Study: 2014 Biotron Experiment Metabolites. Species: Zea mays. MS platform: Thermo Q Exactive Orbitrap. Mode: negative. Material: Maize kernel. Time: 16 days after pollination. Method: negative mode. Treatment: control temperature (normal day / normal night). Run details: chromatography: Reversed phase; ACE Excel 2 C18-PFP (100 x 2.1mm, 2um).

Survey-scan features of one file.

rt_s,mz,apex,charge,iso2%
1022,390.2002,1.2e5,-,-
1022,152.0464,1.2e5,-,-
1022,393.1872,1.1e5,-,-
1022,150.0545,1.1e5,-,-
1022,111.0326,7.4e4,-,-
1022,76.0060,6.9e4,-,-
1022,388.2038,6.3e4,-,-
1022,84.0215,1.6e5,-,-
1022,389.1926,1.1e5,-,-
1022,186.9337,8.3e4,-,-
1022,109.0642,1.8e5,-,-
1022,265.0673,1.0e5,-,-
1022,231.9312,7.6e4,-,-
1023,98.0118,2.2e5,-,-
1023,86.0004,9.8e4,-,-
1023,148.0753,6.8e4,-,-
1023,137.0593,6.3e4,-,-
1023,209.0660,4.7e4,-,-
1023,78.0217,2.7e5,-,-
1023,123.0436,1.9e5,-,-
1023,124.9241,1.2e5,-,-
1023,126.9050,9.1e4,-,-
1023,136.0277,7.8e4,-,-
1023,99.0019,5.5e4,-,-
1023,175.0721,5.1e4,-,-
1023,100.0162,1.4e5,-,-
1023,151.0384,8.8e4,-,-
1023,277.9793,3.9e4,-,-
1024,113.0354,1.6e5,-,-
1024,126.9223,1.1e5,-,-
1024,138.0670,9.3e4,-,-
1024,259.1660,5.0e4,-,-
1024,101.0353,4.0e4,-,-
1025,80.9743,3.8e5,-,-
1025,112.0150,1.9e5,-,-
1025,82.9714,1.8e5,-,-
1025,82.0292,1.5e5,-,-
1025,79.0295,4.9e5,1,-
1025,111.0199,4.8e5,1,-
1025,154.0285,7.4e4,-,-
1025,129.0209,6.7e4,-,-
1025,122.9650,5.6e4,-,-
1025,88.0062,1.2e5,-,-
1025,128.0127,9.2e4,-,-
1025,109.9419,9.2e4,-,-
1025,128.0464,7.4e4,-,-
1025,166.9547,5.2e4,-,-
1026,87.0195,2.8e5,-,-
1026,116.0128,4.2e4,-,-
1026,114.0307,4.0e4,-,-
1026,143.9388,4.0e4,-,-
1027,133.9446,6.7e4,-,-
1027,109.9337,4.0e4,-,-
1027,124.9443,8.2e4,-,-
1029,115.0511,1.6e5,-,-
1030,197.0218,5.1e4,-,-
1030,114.0433,4.9e4,-,-
1032,129.0670,4.2e4,-,-
1038,112.0167,4.0e4,-,-
1044,112.0166,4.3e4,-,-
1048,112.0166,4.5e4,-,-
